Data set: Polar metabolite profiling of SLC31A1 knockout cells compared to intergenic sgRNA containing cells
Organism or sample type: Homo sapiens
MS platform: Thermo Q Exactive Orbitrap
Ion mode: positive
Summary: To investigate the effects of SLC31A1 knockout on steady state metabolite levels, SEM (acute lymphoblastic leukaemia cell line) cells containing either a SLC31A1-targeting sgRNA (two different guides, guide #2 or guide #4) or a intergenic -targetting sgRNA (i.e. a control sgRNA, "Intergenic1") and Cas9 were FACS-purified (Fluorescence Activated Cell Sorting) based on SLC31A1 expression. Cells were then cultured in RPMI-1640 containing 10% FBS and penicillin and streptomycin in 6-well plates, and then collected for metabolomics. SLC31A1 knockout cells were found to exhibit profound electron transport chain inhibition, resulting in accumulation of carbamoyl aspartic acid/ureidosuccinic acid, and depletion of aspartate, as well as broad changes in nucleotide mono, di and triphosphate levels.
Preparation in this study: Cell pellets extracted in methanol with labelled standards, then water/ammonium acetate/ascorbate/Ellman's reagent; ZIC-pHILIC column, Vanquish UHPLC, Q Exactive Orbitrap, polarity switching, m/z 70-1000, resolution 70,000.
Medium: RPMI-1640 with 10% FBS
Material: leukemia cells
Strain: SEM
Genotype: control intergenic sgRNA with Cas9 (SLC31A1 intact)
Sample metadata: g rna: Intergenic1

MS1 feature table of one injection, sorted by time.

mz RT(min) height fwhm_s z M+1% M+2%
237.159 2.23 2.5e5 8 - - -
285.130 2.23 2.2e5 8 - - -
258.170 2.23 2.2e5 12 - - -
401.189 2.23 2.0e5 16 - - -
441.195 2.23 1.7e5 13 - - -
450.269 2.23 1.4e5 5 - - -
198.149 2.25 1.1e6 6 - - -
256.175 2.25 8.1e5 5 - - -
451.062 2.25 6.7e5 7 - - -
313.967 2.25 5.3e5 7 - - -
312.994 2.25 4.9e5 6 - - -
167.107 2.25 4.9e5 9 - - -
262.151 2.25 4.5e5 6 - - -
196.097 2.25 4.2e5 9 - - -
326.243 2.25 4.1e5 7 - - -
284.133 2.25 3.9e5 6 - - -
389.188 2.25 3.7e5 13 - - -
325.136 2.25 3.4e5 8 - - -
355.147 2.25 3.4e5 9 - - -
387.173 2.25 3.3e5 7 - - -
532.011 2.25 3.2e5 6 - - -
305.156 2.25 3.2e5 7 - - -
169.072 2.25 3.0e5 31 - - -
484.035 2.25 2.9e5 5 - - -
204.021 2.25 2.9e5 7 - - -
216.159 2.25 2.9e5 5 - - -
274.151 2.25 2.7e5 20 - - -
145.072 2.25 2.7e5 7 - - -
153.102 2.25 2.6e5 12 - - -
156.138 2.25 2.6e5 22 - - -
369.162 2.25 2.5e5 17 - - -
271.115 2.25 2.5e5 8 - - -
429.195 2.25 2.3e5 9 - - -
200.145 2.25 2.3e5 5 - - -
430.215 2.25 2.3e5 8 - - -
213.123 2.25 2.2e5 16 - - -
143.107 2.25 2.1e5 6 - - -
136.076 2.25 2.1e5 15 - - -
461.221 2.25 2.1e5 8 - - -
168.102 2.25 1.9e5 24 - - -
227.102 2.25 1.8e5 80 - - -
185.117 2.25 1.8e5 8 - - -
304.109 2.25 1.8e5 5 - - -
347.185 2.25 1.7e5 10 - - -
212.128 2.25 1.6e5 16 - - -
166.086 2.25 1.6e5 10 - - -
184.133 2.25 1.6e5 9 - - -
441.181 2.25 1.6e5 8 - - -
213.160 2.25 1.5e5 6 - - -
181.097 2.25 1.3e5 15 - - -
760.610 2.25 1.2e5 10 - - -
365.008 2.27 9.3e5 14 - - -
137.071 2.27 8.7e5 9 - - -
367.005 2.27 5.7e5 17 - - -
287.232 2.27 4.6e5 6 - - -
186.112 2.27 4.4e5 8 - - -
227.988 2.27 4.0e5 7 - - -
357.162 2.27 3.7e5 9 - - -
267.170 2.27 3.5e5 9 - - -
125.107 2.27 3.3e5 15 - - -
346.183 2.27 3.2e5 7 - - -
142.123 2.27 2.4e5 24 - - -
197.128 2.27 2.4e5 12 - - -
216.123 2.27 2.3e5 36 - - -
289.085 2.27 1.9e5 9 - - -
140.107 2.27 1.8e5 7 - - -
368.165 2.27 1.7e5 7 - - -
128.107 2.27 1.5e5 14 - - -
272.059 2.27 1.3e5 9 - - -
818.602 2.27 1.2e5 14 - - -
166.097 2.29 5.1e5 15 - - -
117.066 2.29 5.0e5 7 - - -
131.082 2.29 4.8e5 8 - - -
125.082 2.29 4.3e5 31 - - -
116.082 2.29 4.1e5 7 - - -
130.097 2.29 3.7e5 7 - - -
115.087 2.29 3.3e5 12 - - -
126.103 2.29 3.1e5 17 - - -
155.082 2.29 3.0e5 10 - - -
127.087 2.29 3.0e5 10 - - -
142.097 2.29 2.9e5 9 - - -
144.077 2.29 2.4e5 8 - - -
334.183 2.29 2.1e5 14 - - -
150.103 2.29 2.0e5 5 - - -
159.113 2.29 2.0e5 13 - - -
234.134 2.29 1.9e5 5 - - -
197.092 2.29 1.5e5 10 - - -
151.098 2.31 8.9e5 7 - - -
179.093 2.31 8.7e5 7 - - -
102.066 2.31 8.6e5 7 - - -
126.066 2.31 8.3e5 7 - - -
154.097 2.31 8.2e5 7 - - -
155.093 2.31 8.1e5 7 - - -
170.092 2.31 7.5e5 6 - - -
156.077 2.31 7.5e5 7 - - -
136.087 2.31 7.3e5 7 - - -
167.093 2.31 7.1e5 7 - - -
169.108 2.31 7.1e5 8 - - -
123.066 2.31 6.6e5 7 - - -
138.066 2.31 6.3e5 8 - - -
